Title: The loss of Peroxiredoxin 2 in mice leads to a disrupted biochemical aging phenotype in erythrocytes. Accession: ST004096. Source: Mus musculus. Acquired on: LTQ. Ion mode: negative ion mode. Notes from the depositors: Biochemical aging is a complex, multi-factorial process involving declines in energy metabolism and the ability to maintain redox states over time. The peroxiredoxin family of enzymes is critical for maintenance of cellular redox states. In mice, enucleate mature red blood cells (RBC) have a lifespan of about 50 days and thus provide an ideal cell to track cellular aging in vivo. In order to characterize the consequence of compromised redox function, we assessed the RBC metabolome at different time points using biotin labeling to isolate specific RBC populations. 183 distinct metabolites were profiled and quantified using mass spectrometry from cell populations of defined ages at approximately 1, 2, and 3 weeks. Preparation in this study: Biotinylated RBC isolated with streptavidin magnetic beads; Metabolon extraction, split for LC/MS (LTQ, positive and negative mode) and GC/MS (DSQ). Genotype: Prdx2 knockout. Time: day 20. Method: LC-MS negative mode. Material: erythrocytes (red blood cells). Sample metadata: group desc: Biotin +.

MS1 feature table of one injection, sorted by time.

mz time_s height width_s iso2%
463.5 347 5.9e3 3 -
467.3 347 5.3e3 4 -
639.5 347 4.9e3 7 -
287.4 347 4.8e3 13 -
435.4 347 3.2e3 6 -
701.3 347 2.7e3 5 -
392.6 348 1.2e4 7 -
855.0 348 1.1e4 5 -
564.6 348 9.5e3 13 -
562.6 348 8.3e3 3 -
496.4 348 8.0e3 4 -
666.7 348 7.8e3 4 -
126.2 348 7.5e3 4 -
383.3 348 7.4e3 8 -
142.2 348 6.3e3 16 -
869.4 348 4.6e3 4 -
262.2 348 4.1e3 3 -
574.4 348 4.1e3 3 -
686.7 348 3.7e3 5 -
931.1 348 3.2e3 4 -
373.1 348 1.1e4 3 -
871.1 348 1.1e4 10 -
497.1 348 9.2e3 5 -
393.4 348 8.9e3 9 -
386.4 348 6.9e3 7 -
464.3 348 6.9e3 11 -
425.4 348 5.3e3 5 -
905.5 348 4.9e3 3 -
465.5 348 4.5e3 14 -
378.3 348 3.9e3 4 -
737.5 348 3.8e3 4 -
709.7 349 1.2e4 2 -
174.1 349 9.0e3 31 -
689.6 349 7.2e3 8 -
732.7 349 6.6e3 14 -
693.5 349 6.3e3 5 -
803.9 349 5.5e3 4 -
308.4 349 5.4e3 3 -
682.6 349 5.4e3 3 -
721.7 349 5.1e3 5 -
704.9 349 5.0e3 7 -
322.2 349 3.0e3 3 -
372.3 349 1.0e4 3 -
399.3 349 8.3e3 8 -
664.6 349 7.2e3 5 -
688.9 349 6.8e3 3 -
556.0 349 6.4e3 7 -
667.7 349 6.1e3 3 -
377.5 349 5.0e3 3 -
597.3 349 4.5e3 3 -
821.9 349 3.8e3 4 -
539.7 349 3.1e3 2 -
773.7 349 1.4e4 10 -
233.2 349 1.3e4 3 -
618.6 349 1.1e4 4 -
692.5 349 8.6e3 8 -
557.4 349 4.7e3 5 -
724.5 349 4.5e3 4 -
558.2 349 4.5e3 3 -
218.2 349 4.4e3 9 -
607.8 349 3.9e3 6 -
708.0 349 3.9e3 3 -
396.0 349 3.8e3 3 -
275.1 349 3.6e3 8 -
844.1 350 1.5e4 3 -
131.2 350 1.2e4 50 -
847.2 350 9.3e3 4 -
619.9 350 8.5e3 3 -
412.8 350 8.0e3 4 -
193.2 350 7.2e3 6 -
154.3 350 6.5e3 5 -
439.5 350 6.3e3 26 -
733.6 350 5.8e3 2 -
416.3 350 5.8e3 4 -
451.6 350 5.8e3 2 -
705.8 350 4.7e3 4 -
217.1 350 4.6e3 4 -
418.5 350 1.2e4 2 -
722.6 350 8.4e3 3 -
605.8 350 6.8e3 3 -
238.2 350 6.4e3 2 -
688.2 350 6.2e3 4 -
679.1 350 5.7e3 5 -
633.8 350 4.4e3 4 -
272.3 350 4.0e3 6 -
840.7 350 3.5e3 3 -
593.9 351 1.5e4 2 -
863.5 351 9.9e3 11 -
239.1 351 9.1e3 11 -
357.5 351 5.9e3 3 -
443.0 351 4.9e3 3 -
433.2 351 4.7e3 4 -
321.5 351 3.7e3 4 -
698.3 351 3.4e3 4 -
881.6 351 2.9e3 3 -
505.8 351 1.4e4 4 -
148.1 351 1.3e4 48 -
392.1 351 8.5e3 8 -
396.8 351 8.1e3 4 -
324.7 351 6.5e3 6 -
140.2 351 5.6e3 12 -
679.8 351 5.4e3 5 -
654.1 351 5.4e3 2 -
274.3 351 4.1e3 4 -
534.9 351 3.7e3 4 -
904.9 351 3.7e3 4 -
676.7 351 3.1e3 4 -
110.1 351 2.8e3 2 -
748.6 351 1.1e4 7 -
147.1 351 1.1e4 47 -
691.7 351 1.0e4 12 -
216.3 351 7.1e3 6 -
402.3 351 6.9e3 6 -
374.6 351 6.2e3 2 -
436.5 351 5.6e3 3 -
204.3 351 4.6e3 11 -
884.2 351 4.1e3 4 -
802.3 351 4.0e3 3 -
878.5 351 3.9e3 8 -
306.3 351 3.1e3 20 -
448.5 352 1.1e4 19 -
116.2 352 8.0e3 4 -
307.3 352 5.2e3 7 -
462.4 352 5.1e3 2 -
386.8 352 5.0e3 4 -
370.2 352 3.1e3 4 -
644.6 352 1.5e4 6 -
766.5 352 1.1e4 10 -
399.9 352 8.8e3 4 -
870.4 352 8.6e3 5 -
731.6 352 8.4e3 20 -
596.0 352 8.3e3 3 -
619.6 352 7.4e3 3 -
340.6 352 5.8e3 6 -
708.5 352 4.8e3 5 -
593.0 352 4.4e3 3 -
581.5 352 4.0e3 2 -
379.4 353 9.7e3 2 -
690.6 353 9.2e3 7 -
694.2 353 8.8e3 4 -
248.3 353 7.2e3 9 -
623.8 353 5.2e3 15 -
380.4 353 5.0e3 16 -
563.6 353 3.8e3 5 -
373.5 353 1.2e4 12 -
141.2 353 9.5e3 12 -
258.3 353 6.7e3 3 -
907.0 353 5.3e3 9 -
495.2 353 5.0e3 6 -
613.7 353 4.6e3 3 -
394.4 353 4.3e3 4 -
390.4 353 3.8e3 3 -
503.7 353 3.5e3 4 -
524.8 353 1.3e4 4 -
889.5 353 7.1e3 5 -
582.5 353 6.1e3 6 -
908.0 353 6.1e3 4 -
705.4 353 5.8e3 3 -
914.7 353 4.0e3 5 -
427.5 353 4.0e3 3 -
555.6 353 3.8e3 6 -
574.7 353 3.7e3 5 -
846.4 354 1.4e4 13 -
100.2 354 8.8e3 6 -
524.6 354 8.5e3 2 -
463.8 354 8.2e3 4 -
556.6 354 6.8e3 3 -
385.4 354 5.8e3 5 -
387.1 354 3.6e3 4 -
630.7 354 3.5e3 5 -
519.6 354 1.5e4 6 -
228.3 354 1.1e4 21 -
507.1 354 8.4e3 5 -
412.9 354 8.3e3 4 -
424.4 354 6.5e3 4 -
268.3 354 4.3e3 9 -
839.7 354 4.2e3 6 -
674.8 354 4.0e3 5 -
260.1 354 4.0e3 13 -
680.5 354 4.0e3 4 -
779.6 354 3.8e3 4 -
746.6 354 3.1e3 3 -
828.5 355 1.5e4 3 -
341.4 355 8.0e3 6 -
355.1 355 6.7e3 2 -
240.2 355 4.8e3 8 -
314.8 355 4.7e3 4 -
829.5 355 1.3e4 3 -
847.4 355 1.0e4 8 -
667.4 355 8.9e3 10 -
632.8 355 6.8e3 2 -
721.6 355 6.7e3 11 -
429.3 355 6.3e3 9 -
305.3 355 5.8e3 10 -
570.3 355 5.7e3 5 -
401.6 355 5.5e3 7 -
508.7 355 5.0e3 4 -
498.5 355 4.0e3 4 -
521.4 355 3.7e3 2 -
470.3 355 2.3e3 3 -
127.2 355 1.1e4 45 -
663.7 355 1.0e4 11 -
827.8 355 7.3e3 4 -
280.3 355 7.2e3 3 -
715.6 355 6.7e3 6 -
425.5 355 4.9e3 7 -
924.1 355 4.7e3 4 -
322.7 355 4.2e3 7 -
457.7 355 4.1e3 5 -
703.8 355 3.9e3 4 -
460.5 356 1.3e4 3 -
400.3 356 9.8e3 9 -
696.0 356 8.1e3 5 -
689.9 356 7.1e3 11 -
443.8 356 6.6e3 7 -
904.1 356 5.4e3 2 -
640.6 356 5.4e3 2 -
467.6 356 3.2e3 4 -
162.2 356 1.2e4 40 -
907.5 356 8.6e3 5 -
160.2 356 8.6e3 6 -
338.4 356 8.6e3 3 -
208.2 356 8.0e3 9 -
817.5 356 7.6e3 4 -
394.1 356 6.8e3 4 -
913.7 356 6.5e3 2 -
868.1 356 6.3e3 6 -
377.3 356 6.1e3 5 -
482.3 356 6.1e3 2 -
378.5 356 5.5e3 9 -
669.6 356 5.4e3 6 -
747.8 356 5.2e3 5 -
266.4 356 5.1e3 7 -
894.1 356 4.9e3 4 -
905.5 356 4.3e3 3 -
304.3 356 4.1e3 11 -
479.5 356 3.6e3 2 -
916.4 356 3.1e3 4 -
474.5 357 1.5e4 3 -
473.5 357 1.2e4 4 -
871.4 357 1.1e4 8 -
397.4 357 1.0e4 11 -
337.4 357 9.9e3 2 -
619.8 357 8.8e3 2 -
399.3 357 8.1e3 2 -
830.4 357 7.0e3 4 -
707.4 357 6.5e3 2 -
234.2 357 6.4e3 3 -
706.3 357 6.3e3 2 -
217.1 357 6.2e3 5 -
680.7 357 5.6e3 5 -
893.8 357 4.9e3 5 -
463.4 357 4.5e3 6 -
720.7 357 1.1e4 9 -
392.7 357 1.0e4 5 -
309.3 357 9.6e3 9 -
300.3 357 8.2e3 7 -
889.5 357 7.8e3 9 -
398.4 357 7.7e3 5 -
751.6 357 6.9e3 19 -
197.1 357 6.6e3 17 -
431.4 357 5.8e3 8 -
263.3 357 4.9e3 9 -
433.5 357 3.4e3 7 -
440.0 357 3.2e3 4 -
250.3 358 1.1e4 6 -
351.2 358 8.2e3 2 -
408.8 358 8.0e3 5 -
465.4 358 6.7e3 9 -
654.7 358 6.4e3 4 -
675.7 358 5.5e3 4 -
739.6 358 3.1e3 3 -
368.5 358 1.2e4 3 -
707.9 358 1.2e4 6 -
443.1 358 7.4e3 2 -
639.6 358 7.3e3 3 -
310.4 358 6.6e3 11 -
355.5 358 5.9e3 2 -
354.3 358 5.8e3 6 -
419.7 358 4.9e3 3 -
624.8 358 4.6e3 2 -
696.9 358 4.4e3 3 -
466.2 358 3.5e3 4 -
678.0 358 3.3e3 3 -
110.2 358 3.3e3 3 -
395.5 358 1.2e4 5 -
353.5 358 1.1e4 4 -
370.8 358 8.6e3 5 -
262.3 358 6.1e3 15 -
597.0 358 5.5e3 6 -
362.8 358 5.4e3 4 -
610.7 358 5.3e3 3 -
681.4 358 5.0e3 4 -
704.5 358 4.7e3 4 -
504.4 358 3.6e3 3 -
238.1 358 3.4e3 4 -
378.3 358 3.3e3 5 -
551.4 358 3.2e3 5 -
292.1 358 3.1e3 3 -
848.3 359 1.5e4 13 -
232.2 359 1.3e4 11 -
464.6 359 8.1e3 9 -
595.8 359 7.5e3 3 -
895.1 359 7.3e3 4 -
732.5 359 5.9e3 2 -
414.5 359 5.3e3 7 -
727.6 359 2.9e3 4 -
328.7 359 1.5e4 4 -
464.2 359 8.2e3 8 -
668.7 359 6.9e3 4 -
705.4 359 6.6e3 2 -
869.7 359 5.9e3 5 -
688.5 359 5.9e3 4 -
382.5 359 5.4e3 19 -
202.2 359 5.3e3 6 -
687.1 359 4.5e3 12 -
455.5 359 4.3e3 7 -
361.4 359 4.2e3 3 -
289.3 359 3.4e3 5 -
452.7 359 2.2e3 3 -
400.7 360 1.3e4 4 -
804.6 360 9.8e3 4 -
421.3 360 8.2e3 2 -
902.6 360 7.4e3 7 -
707.0 360 7.3e3 6 -
714.6 360 6.7e3 9 -
335.4 360 3.4e3 9 -
719.6 360 1.2e4 27 -
506.6 360 1.0e4 7 -
542.7 360 9.8e3 3 -
694.4 360 7.6e3 3 -
689.5 360 7.3e3 3 -
221.2 360 6.9e3 8 -
748.5 360 6.8e3 6 -
679.6 360 6.0e3 2 -
386.7 360 5.1e3 10 -
915.7 360 4.8e3 4 -
505.0 360 3.7e3 4 -
182.2 360 1.1e4 46 -
520.6 360 9.1e3 3 -
251.2 360 8.0e3 4 -
407.5 360 7.8e3 4 -
870.7 360 7.1e3 3 -
701.8 360 6.3e3 1 -
415.3 360 6.2e3 6 -
665.9 360 6.2e3 4 -
358.1 360 4.6e3 2 -
555.4 361 1.5e4 4 -
180.1 361 1.1e4 19 -
907.9 361 1.0e4 6 -
889.1 361 8.8e3 9 -
390.5 361 8.7e3 2 -
692.6 361 7.4e3 5 -
554.6 361 7.1e3 3 -
638.6 361 6.9e3 8 -
208.0 361 6.9e3 2 -
822.4 361 5.3e3 4 -
681.7 361 5.3e3 7 -
302.3 361 4.9e3 13 -
840.2 361 4.8e3 4 -
224.2 361 4.7e3 4 -
376.2 361 3.2e3 7 -
354.6 361 1.2e4 6 -
176.2 361 8.8e3 4 -
871.1 361 7.6e3 5 -
512.3 361 7.4e3 3 -
499.3 361 6.1e3 3 -
669.3 361 5.7e3 6 -
275.2 361 5.3e3 12 -
401.6 361 5.2e3 4 -
204.2 361 4.5e3 5 -
412.4 361 4.4e3 4 -
674.5 361 3.4e3 4 -
585.5 361 3.0e3 4 -
691.0 362 1.1e4 3 -
344.2 362 5.9e3 5 -
793.7 362 4.8e3 5 -
879.6 362 4.4e3 3 -
495.4 362 3.8e3 2 -
675.7 362 3.6e3 3 -
863.1 362 1.5e4 18 -
252.6 362 1.4e4 5 -
398.4 362 1.1e4 6 -
582.7 362 8.1e3 8 -
374.3 362 7.4e3 9 -
443.4 362 6.2e3 5 -
882.0 362 5.6e3 4 -
733.7 362 4.7e3 11 -
814.1 362 4.7e3 2 -
633.6 362 4.6e3 5 -
430.9 362 3.9e3 7 -
897.4 362 3.1e3 6 -
828.4 362 3.0e3 4 -
413.2 362 7.9e3 6 -
693.5 362 7.1e3 4 -
258.6 362 6.5e3 4 -
273.2 362 4.2e3 4 -
628.7 362 4.2e3 3 -
521.5 362 4.0e3 4 -
705.0 362 2.9e3 3 -
